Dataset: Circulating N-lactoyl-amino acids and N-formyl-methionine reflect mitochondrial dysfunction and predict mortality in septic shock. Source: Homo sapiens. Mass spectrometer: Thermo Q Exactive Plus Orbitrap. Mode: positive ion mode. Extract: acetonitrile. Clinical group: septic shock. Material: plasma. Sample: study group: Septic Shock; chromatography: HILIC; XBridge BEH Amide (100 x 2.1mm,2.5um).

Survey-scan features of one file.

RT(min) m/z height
5.54 77.927 6.1e5
5.54 499.832 6.1e5
5.54 404.866 6.0e5
5.54 695.785 5.8e5
5.54 396.967 5.8e5
5.54 363.901 5.3e5
5.54 121.028 5.0e5
5.54 793.763 5.0e5
5.54 303.879 4.8e5
5.54 851.805 4.5e5
5.54 485.960 4.2e5
5.54 365.916 4.0e5
5.54 403.854 3.8e5
5.54 559.853 3.6e5
5.54 501.831 3.2e5
5.54 588.900 3.0e5
5.54 893.739 2.7e5
5.54 758.838 2.7e5
5.54 406.864 2.7e5
5.54 660.837 2.7e5
5.54 79.990 2.5e5
5.54 659.848 2.3e5
5.54 463.894 2.2e5
5.54 646.793 1.8e5
5.54 562.863 1.8e5
5.54 136.071 1.6e5
5.56 152.022 1.1e6
5.56 94.932 6.6e5
5.56 112.896 6.3e5
5.56 441.958 5.0e5
5.56 245.944 4.7e5
5.56 294.880 4.6e5
5.56 521.159 3.2e5
5.56 367.150 3.2e5
5.56 332.921 2.8e5
5.56 248.002 2.7e5
5.56 140.942 2.7e5
5.56 531.830 1.7e5
5.56 682.270 1.6e5
5.56 123.920 1.6e5
5.56 628.855 1.1e5
5.58 343.981 1.3e6
5.58 486.837 1.2e6
5.58 403.942 1.0e6
5.58 307.964 6.2e5
5.58 599.897 5.0e5
5.58 308.984 4.3e5
5.58 697.873 4.1e5
5.58 632.782 3.8e5
5.58 136.951 3.5e5
5.58 539.935 2.8e5
5.58 637.912 2.5e5
5.58 176.886 2.0e5
5.58 293.885 2.0e5
5.58 735.716 2.0e5
5.58 434.830 1.7e5
5.58 222.900 1.5e5
5.58 180.878 1.4e5
5.58 234.941 1.3e5
5.58 124.087 1.2e5
5.60 138.920 1.0e6
5.60 276.850 7.2e5
5.60 241.095 5.7e5
5.60 203.139 4.8e5
5.60 428.796 4.3e5
5.60 432.851 4.0e5
5.60 376.807 3.4e5
5.60 336.853 2.9e5
5.60 136.960 2.8e5
5.60 737.710 2.6e5
5.60 434.849 1.8e5
5.60 805.671 1.8e5
5.60 430.794 1.7e5
5.60 632.803 1.3e5
5.61 180.872 1.3e6
5.61 189.100 1.2e6
5.61 374.809 9.9e5
5.61 472.785 9.4e5
5.61 194.905 7.2e5
5.61 332.817 5.6e5
5.61 570.762 5.0e5
5.61 532.806 4.8e5
5.61 136.995 4.7e5
5.61 474.784 4.2e5
5.61 766.712 4.1e5
5.61 118.061 3.5e5
5.61 608.718 3.2e5
5.61 534.805 2.8e5
5.61 624.749 2.7e5
5.61 94.927 2.5e5
5.61 510.741 2.0e5
5.61 572.760 1.9e5
5.61 137.818 1.6e5
5.61 590.737 1.5e5
5.61 610.716 1.5e5
5.61 855.652 1.5e5
5.61 242.967 1.4e5
5.61 588.750 1.3e5
5.61 528.771 1.2e5
5.61 770.696 9.8e4
